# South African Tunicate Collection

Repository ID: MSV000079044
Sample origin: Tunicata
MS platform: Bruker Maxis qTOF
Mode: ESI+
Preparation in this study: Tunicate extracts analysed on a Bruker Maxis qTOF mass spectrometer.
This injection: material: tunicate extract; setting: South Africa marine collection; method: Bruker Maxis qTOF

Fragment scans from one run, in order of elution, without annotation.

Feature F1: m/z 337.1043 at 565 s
(105.076,58)
(117.072,55)
(149.024,77)
(164.937,55)
(284.884,61)
(299.231,47)
(318.284,55)
(334.179,40)
(335.181,198)
(335.228,109)
(335.253,106)
(335.290,74)
(337.103,1000)

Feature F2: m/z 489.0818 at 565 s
(121.026,58)
(136.063,75)
(148.060,79)
(149.024,1000)
(162.084,82)
(174.951,83)
(180.126,82)
(184.073,137)
(205.082,87)
(223.211,86)
(233.191,82)
(237.220,221)
(245.068,66)
(251.234,56)
(299.124,68)
(417.024,306)
(418.032,72)
(419.027,190)
(460.299,54)
(486.413,79)
(487.330,65)
(487.399,188)
(489.084,220)

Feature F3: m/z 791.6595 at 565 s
(61.894,37)
(109.002,37)
(124.999,99)
(168.079,137)
(184.073,1000)
(185.076,84)
(204.086,32)
(206.102,37)
(262.177,39)
(329.244,47)
(333.166,43)
(433.313,31)
(481.585,36)
(489.083,40)
(577.506,36)
(605.547,119)
(606.557,42)
(785.325,36)
(787.592,34)
(788.590,40)
(789.559,40)
(789.602,48)
(791.661,112)

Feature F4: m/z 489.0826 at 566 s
(119.036,72)
(136.068,69)
(149.024,1000)
(150.030,165)
(150.064,54)
(168.082,123)
(174.951,51)
(184.076,180)
(212.130,67)
(241.171,66)
(245.072,53)
(251.236,131)
(275.235,57)
(277.124,90)
(299.136,53)
(398.276,83)
(398.781,70)
(399.281,69)
(412.273,62)
(417.027,133)
(418.029,84)
(419.022,167)
(446.428,83)
(460.326,85)
(487.359,52)
(487.408,98)
(487.524,74)
(489.083,468)

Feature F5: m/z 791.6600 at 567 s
(124.998,52)
(136.131,32)
(168.078,84)
(184.073,1000)
(185.079,107)
(576.489,35)
(605.544,91)
(606.557,75)
(788.613,59)
(789.652,31)
(791.664,89)

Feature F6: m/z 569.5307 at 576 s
(99.061,199)
(113.077,70)
(136.059,106)
(149.022,56)
(159.083,78)
(175.046,74)
(185.082,114)
(203.070,110)
(258.109,73)
(262.155,77)
(299.133,73)
(299.235,55)
(303.227,77)
(304.144,68)
(313.290,66)
(317.250,153)
(331.301,83)
(392.305,57)
(407.220,74)
(434.296,83)
(478.338,74)
(551.518,61)
(552.530,83)
(566.539,59)
(567.352,72)
(567.397,117)
(567.548,60)
(569.532,1000)

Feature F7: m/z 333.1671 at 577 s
(105.036,57)
(109.101,56)
(128.126,65)
(131.085,57)
(147.113,63)
(149.066,43)
(149.133,50)
(189.159,68)
(207.213,43)
(239.238,97)
(240.268,55)
(249.222,44)
(257.240,68)
(303.229,81)
(313.242,51)
(331.126,67)
(331.221,194)
(333.166,1000)

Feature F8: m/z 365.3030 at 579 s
(128.062,34)
(142.076,43)
(152.056,31)
(157.101,247)
(158.103,34)
(159.116,94)
(184.071,71)
(243.100,44)
(251.176,68)
(347.249,44)
(351.290,31)
(363.065,28)
(363.302,458)
(365.302,1000)

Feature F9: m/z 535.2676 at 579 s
(184.075,60)
(216.977,50)
(276.257,50)
(282.280,114)
(302.237,42)
(327.111,50)
(337.099,70)
(399.289,52)
(413.303,50)
(420.220,43)
(433.199,81)
(433.237,63)
(434.241,98)
(435.256,217)
(436.256,61)
(447.219,47)
(448.237,71)
(475.251,64)
(486.198,49)
(491.218,42)
(506.232,50)
(507.276,179)
(508.274,129)
(516.253,47)
(533.256,161)
(533.385,54)
(533.438,70)
(535.268,1000)

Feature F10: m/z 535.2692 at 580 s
(97.047,38)
(130.064,31)
(180.084,46)
(184.071,38)
(204.137,38)
(252.183,31)
(282.278,40)
(333.164,33)
(433.223,35)
(433.253,38)
(434.207,72)
(434.242,52)
(435.254,130)
(436.254,64)
(447.219,174)
(448.223,48)
(461.240,78)
(462.236,43)
(506.235,74)
(507.274,173)
(508.280,146)
(509.278,36)
(520.238,58)
(532.918,32)
(533.260,56)
(533.332,44)
(533.372,50)
(535.272,1000)

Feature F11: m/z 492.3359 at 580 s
(136.062,148)
(148.062,337)
(162.078,229)
(172.067,80)
(174.077,97)
(184.075,164)
(189.136,81)
(194.049,104)
(210.045,207)
(210.181,278)
(211.195,111)
(227.213,122)
(228.216,109)
(324.269,104)
(368.828,82)
(384.313,441)
(385.316,239)
(386.314,104)
(398.328,116)
(410.345,98)
(455.317,81)
(460.311,1000)
(460.382,103)
(461.312,193)
(478.316,169)
(485.832,114)
(489.834,80)
(492.333,833)

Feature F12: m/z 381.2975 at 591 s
(109.101,17)
(135.110,17)
(151.086,24)
(157.100,56)
(168.093,21)
(184.071,32)
(195.121,36)
(208.124,15)
(223.151,30)
(225.125,23)
(235.151,41)
(250.170,17)
(251.179,37)
(288.239,16)
(305.141,22)
(317.234,22)
(363.302,105)
(364.304,40)
(365.307,15)
(381.297,1000)

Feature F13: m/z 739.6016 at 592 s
(184.076,119)
(184.860,30)
(339.319,46)
(381.297,1000)
(382.300,234)
(382.348,36)
(383.303,50)
(385.232,164)
(386.227,51)
(562.474,70)
(677.418,42)
(724.536,39)
(736.588,51)
(737.483,40)

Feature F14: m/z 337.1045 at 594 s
(123.120,61)
(135.112,42)
(142.088,57)
(149.137,46)
(238.139,37)
(277.153,52)
(335.181,86)
(335.266,38)
(335.299,45)
(337.104,1000)

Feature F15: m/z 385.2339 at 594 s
(184.077,78)
(293.286,49)
(383.278,82)
(385.236,1000)

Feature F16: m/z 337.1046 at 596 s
(235.142,38)
(279.270,26)
(321.283,26)
(335.181,64)
(335.218,44)
(337.106,1000)

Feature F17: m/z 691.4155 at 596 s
(98.982,97)
(111.045,81)
(121.104,100)
(125.023,85)
(182.016,80)
(184.073,310)
(236.122,84)
(325.277,115)
(331.268,82)
(333.168,229)
(334.173,166)
(337.105,123)
(353.297,85)
(385.242,55)
(413.266,129)
(447.184,60)
(449.278,86)
(509.457,288)
(510.451,150)
(539.373,66)
(549.480,106)
(550.498,64)
(676.456,139)
(677.472,78)
(688.503,118)
(689.449,99)
(689.539,99)
(691.417,1000)

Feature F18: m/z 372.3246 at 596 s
(103.020,61)
(105.069,153)
(122.100,91)
(131.010,78)
(149.067,68)
(190.119,57)
(204.134,70)
(251.243,98)
(333.233,105)
(334.287,61)
(355.289,154)
(356.300,71)
(372.328,1000)

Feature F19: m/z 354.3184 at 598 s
(97.047,63)
(97.101,57)
(99.062,75)
(101.052,54)
(113.076,59)
(113.093,70)
(129.072,54)
(131.087,49)
(137.058,81)
(295.276,76)
(311.279,58)
(313.291,471)
(314.295,116)
(315.292,101)
(331.305,1000)
(332.303,188)
(333.301,130)
(334.303,102)
(338.342,50)
(349.317,96)
(350.315,49)
(354.320,410)

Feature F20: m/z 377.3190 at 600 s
(107.088,33)
(129.074,38)
(141.073,71)
(142.078,92)
(157.102,234)
(158.106,75)
(159.117,188)
(160.121,40)
(161.137,33)
(184.085,33)
(195.124,47)
(197.131,38)
(205.215,49)
(209.130,72)
(229.064,43)
(237.167,73)
(239.089,49)
(256.092,55)
(267.267,37)
(297.254,40)
(363.304,129)
(364.977,55)
(375.175,33)
(375.210,33)
(375.242,53)
(375.310,124)
(377.320,1000)

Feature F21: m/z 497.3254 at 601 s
(131.069,77)
(136.063,58)
(173.082,66)
(184.072,263)
(239.093,57)
(313.751,51)
(319.203,71)
(357.213,66)
(365.329,86)
(369.213,93)
(396.805,75)
(455.345,83)
(495.284,59)
(495.329,135)
(495.484,53)
(497.325,1000)

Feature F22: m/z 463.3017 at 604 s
(119.081,49)
(129.055,62)
(136.066,40)
(156.139,53)
(164.083,52)
(194.050,102)
(196.045,41)
(210.188,63)
(249.263,57)
(351.179,110)
(401.340,47)
(444.313,97)
(445.310,41)
(460.340,40)
(461.321,36)
(461.369,68)
(463.303,1000)

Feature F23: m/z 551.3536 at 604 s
(133.099,102)
(163.072,54)
(167.070,197)
(179.071,74)
(183.062,119)
(185.084,103)
(207.072,74)
(221.045,99)
(225.074,220)
(235.127,96)
(300.301,91)
(325.086,113)
(386.271,84)
(387.323,84)
(491.339,62)
(492.333,55)
(532.387,74)
(534.477,54)
(548.355,65)
(548.501,113)
(549.340,888)
(549.473,71)
(551.354,1000)

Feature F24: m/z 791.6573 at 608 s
(125.002,42)
(168.080,116)
(184.074,1000)
(185.078,64)
(464.308,36)
(605.549,68)
(606.554,51)
(788.615,30)
(791.658,114)

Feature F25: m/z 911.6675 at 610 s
(139.082,73)
(165.121,72)
(175.151,84)
(184.072,127)
(189.032,73)
(556.843,73)
(653.534,75)
(655.560,100)
(821.512,63)
(896.477,53)
(909.569,67)
(909.652,57)
(911.669,1000)

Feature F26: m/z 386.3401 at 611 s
(105.069,145)
(106.073,39)
(119.925,60)
(120.089,68)
(122.090,90)
(125.138,68)
(126.128,69)
(184.077,129)
(223.063,50)
(242.205,59)
(246.190,40)
(346.279,63)
(386.341,1000)

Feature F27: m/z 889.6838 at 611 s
(177.166,69)
(184.074,295)
(226.061,63)
(371.266,70)
(388.330,68)
(415.352,59)
(440.816,65)
(563.372,64)
(563.542,69)
(579.435,69)
(703.600,95)
(704.608,92)
(711.622,73)
(712.625,145)
(715.619,85)
(721.604,397)
(722.619,185)
(723.622,63)
(734.626,69)
(739.622,613)
(740.626,320)
(741.637,112)
(742.654,69)
(757.629,108)
(768.657,149)
(769.659,61)
(886.588,96)
(889.686,1000)

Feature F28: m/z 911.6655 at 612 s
(184.073,174)
(185.075,50)
(421.348,57)
(593.387,90)
(653.552,73)
(879.465,77)
(908.593,75)
(909.556,70)
(909.665,50)
(911.672,1000)

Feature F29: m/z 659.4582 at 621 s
(167.079,48)
(184.074,62)
(216.102,46)
(222.152,42)
(223.147,91)
(258.155,44)
(268.156,48)
(297.095,45)
(306.131,53)
(306.205,54)
(333.139,99)
(334.126,149)
(336.264,53)
(337.092,46)
(353.207,70)
(354.210,75)
(357.249,77)
(381.272,46)
(417.270,79)
(443.322,68)
(487.308,49)
(548.334,59)
(564.502,43)
(577.463,57)
(599.446,71)
(600.438,83)
(657.460,70)
(659.460,1000)

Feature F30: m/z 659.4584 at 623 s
(139.128,74)
(184.075,95)
(223.148,200)
(229.075,82)
(247.827,68)
(269.153,216)
(331.195,91)
(333.147,96)
(334.125,75)
(335.262,101)
(336.133,77)
(337.275,116)
(353.207,150)
(357.250,87)
(376.268,73)
(381.279,186)
(382.279,82)
(383.430,69)
(465.327,130)
(487.314,143)
(577.463,78)
(598.402,73)
(599.436,140)
(600.440,95)
(607.338,84)
(655.418,69)
(657.438,98)
(659.462,1000)

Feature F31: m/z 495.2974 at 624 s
(107.083,64)
(109.104,78)
(148.070,84)
(177.161,45)
(184.075,73)
(402.826,72)
(404.831,56)
(478.454,70)
(493.268,53)
(495.300,1000)

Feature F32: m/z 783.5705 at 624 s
(184.075,519)
(185.078,30)
(281.179,37)
(301.141,85)
(302.241,36)
(391.277,85)
(392.291,31)
(393.297,1000)
(394.302,244)
(395.307,65)
(413.265,791)
(414.270,223)
(415.267,38)
(474.359,66)
(477.311,40)
(762.503,42)
(780.535,50)
(780.579,32)

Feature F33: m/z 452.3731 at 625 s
(136.113,104)
(137.101,61)
(149.027,45)
(150.092,64)
(152.057,53)
(153.058,31)
(155.106,35)
(164.106,82)
(182.121,70)
(189.024,37)
(210.113,279)
(211.116,32)
(228.128,57)
(229.130,55)
(325.739,43)
(349.212,40)
(413.265,1000)
(414.267,202)
(450.083,44)

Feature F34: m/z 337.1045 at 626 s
(256.268,82)
(321.314,81)
(335.174,115)
(335.292,162)
(337.105,1000)

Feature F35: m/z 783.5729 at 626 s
(171.003,33)
(184.073,287)
(185.073,38)
(301.140,114)
(391.282,685)
(392.284,204)
(393.297,554)
(394.299,170)
(413.267,1000)
(414.269,276)
(415.274,65)
(780.573,39)

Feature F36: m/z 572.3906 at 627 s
(174.129,25)
(175.112,47)
(182.192,23)
(202.122,123)
(203.122,23)
(220.134,99)
(230.119,45)
(248.128,87)
(249.134,18)
(250.132,24)
(266.139,40)
(288.124,28)
(289.122,20)
(292.156,18)
(317.174,38)
(331.304,21)
(339.224,15)
(348.148,31)
(352.171,20)
(400.244,69)
(401.243,54)
(460.270,68)
(461.272,25)
(482.668,16)
(512.370,42)
(513.376,29)
(570.560,27)
(572.393,1000)

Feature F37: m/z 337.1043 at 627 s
(109.102,101)
(247.161,63)
(255.809,66)
(293.277,67)
(335.165,49)
(335.243,41)
(335.295,80)
(337.106,1000)

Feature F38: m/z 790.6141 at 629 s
(91.009,36)
(104.107,35)
(105.113,36)
(125.000,92)
(132.100,57)
(162.082,34)
(168.079,180)
(184.074,1000)
(203.149,39)
(239.098,35)
(265.253,36)
(391.281,49)
(419.308,31)
(605.547,102)
(606.554,73)
(617.421,36)
(665.004,36)
(786.533,41)
(786.609,36)
(787.045,67)
(787.562,31)
(787.609,98)
(787.669,32)
(788.547,44)
(788.614,121)
(790.618,418)

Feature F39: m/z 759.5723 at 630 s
(184.074,397)
(185.077,42)
(279.157,40)
(391.281,1000)
(392.284,243)
(393.287,56)

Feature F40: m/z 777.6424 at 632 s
(124.995,68)
(168.078,232)
(184.074,1000)
(185.075,73)
(203.135,53)
(311.258,56)
(315.172,60)
(360.253,32)
(372.191,39)
(374.243,33)
(387.238,36)
(406.230,78)
(447.302,45)
(486.360,218)
(486.421,42)
(487.365,85)
(487.851,52)
(491.316,34)
(492.214,46)
(548.351,37)
(593.516,38)
(746.569,58)
(762.555,39)
(773.621,44)
(774.522,68)
(775.535,39)
(775.595,55)
(777.646,320)

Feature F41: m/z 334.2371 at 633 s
(301.857,201)
(332.329,1000)

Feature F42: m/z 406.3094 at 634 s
(105.070,191)
(123.137,77)
(148.084,75)
(149.023,60)
(155.084,97)
(157.100,56)
(184.069,114)
(199.145,48)
(218.162,76)
(223.151,59)
(235.149,101)
(268.172,48)
(301.211,101)
(302.245,83)
(303.253,68)
(304.266,83)
(314.252,151)
(315.243,54)
(345.275,95)
(347.146,67)
(375.303,46)
(391.346,117)
(404.250,56)
(406.312,1000)

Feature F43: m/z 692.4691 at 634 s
(119.088,75)
(184.074,562)
(200.091,57)
(211.058,63)
(238.143,99)
(279.084,69)
(333.163,56)
(334.174,84)
(340.222,79)
(360.347,131)
(391.271,69)
(428.457,62)
(450.283,87)
(451.280,62)
(476.327,78)
(486.376,79)
(498.337,93)
(513.341,73)
(520.317,73)
(582.342,63)
(616.923,73)
(624.444,69)
(632.443,220)
(688.524,83)
(689.514,159)
(690.525,124)
(690.569,138)
(692.469,1000)

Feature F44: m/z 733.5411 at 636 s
(109.099,41)
(111.091,47)
(152.057,104)
(184.074,315)
(194.049,53)
(221.190,47)
(234.185,35)
(263.137,45)
(311.255,60)
(325.268,35)
(337.114,36)
(338.352,43)
(339.295,35)
(342.264,47)
(364.279,44)
(407.288,42)
(452.282,41)
(558.496,35)
(565.519,35)
(579.555,49)
(581.577,51)
(671.480,40)
(697.591,49)
(702.537,51)
(730.586,68)
(731.465,47)
(731.607,79)
(733.539,1000)

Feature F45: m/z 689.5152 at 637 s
(65.050,61)
(113.133,63)
(129.048,71)
(157.103,51)
(184.073,225)
(237.135,96)
(297.245,48)
(311.254,43)
(325.275,56)
(349.164,48)
(360.324,52)
(368.155,50)
(450.273,76)
(483.323,40)
(526.821,58)
(540.538,47)
(549.494,59)
(580.340,49)
(660.475,83)
(687.479,53)
(687.598,54)
(689.516,1000)

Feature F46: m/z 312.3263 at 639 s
(135.075,45)
(149.058,35)
(161.094,50)
(171.120,37)
(209.114,131)
(237.116,62)
(238.114,32)
(255.129,51)
(293.258,34)
(310.247,29)
(310.312,59)
(312.328,1000)

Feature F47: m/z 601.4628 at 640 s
(184.076,71)
(195.113,41)
(265.255,58)
(277.101,50)
(313.284,35)
(315.148,53)
(332.315,32)
(338.115,32)
(360.343,67)
(389.114,51)
(492.358,50)
(513.326,37)
(581.574,48)
(582.580,33)
(583.573,35)
(584.480,40)
(598.389,73)
(598.615,49)
(599.387,70)
(599.424,104)
(599.527,45)
(599.594,118)
(601.465,1000)

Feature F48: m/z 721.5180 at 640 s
(133.101,74)
(145.098,89)
(147.116,76)
(184.073,449)
(184.099,85)
(185.079,132)
(203.155,85)
(274.253,112)
(310.305,67)
(313.260,67)
(325.276,98)
(333.169,115)
(334.169,68)
(337.106,130)
(381.346,83)
(536.463,74)
(546.492,146)
(591.383,117)
(659.448,86)
(663.492,81)
(708.539,303)
(717.590,64)
(718.309,90)
(718.504,106)
(718.561,81)
(719.470,175)
(719.617,111)
(721.522,1000)

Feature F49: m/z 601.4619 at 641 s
(135.123,47)
(144.080,48)
(240.109,49)
(262.146,41)
(263.150,51)
(291.201,50)
(304.156,33)
(322.165,34)
(332.313,34)
(391.298,44)
(434.296,41)
(528.397,44)
(554.595,35)
(581.570,107)
(582.584,45)
(598.420,29)
(598.488,33)
(598.606,55)
(599.402,50)
(599.448,70)
(599.578,103)
(601.467,1000)

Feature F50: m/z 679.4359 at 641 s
(184.070,92)
(187.085,71)
(188.087,70)
(193.090,61)
(207.094,106)
(221.084,93)
(233.080,81)
(239.091,195)
(240.086,90)
(243.130,54)
(251.082,67)
(261.081,54)
(279.089,154)
(311.294,68)
(339.126,74)
(352.185,68)
(365.138,130)
(391.212,76)
(427.810,66)
(527.531,61)
(581.486,73)
(618.412,76)
(676.450,69)
(677.286,58)
(677.430,490)
(677.495,1000)
(677.612,68)
(679.441,547)

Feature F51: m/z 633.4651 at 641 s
(189.171,74)
(279.141,86)
(381.277,53)
(407.169,61)
(462.240,75)
(577.458,58)
(630.474,77)
(630.874,57)
(631.362,52)
(631.431,108)
(633.467,1000)
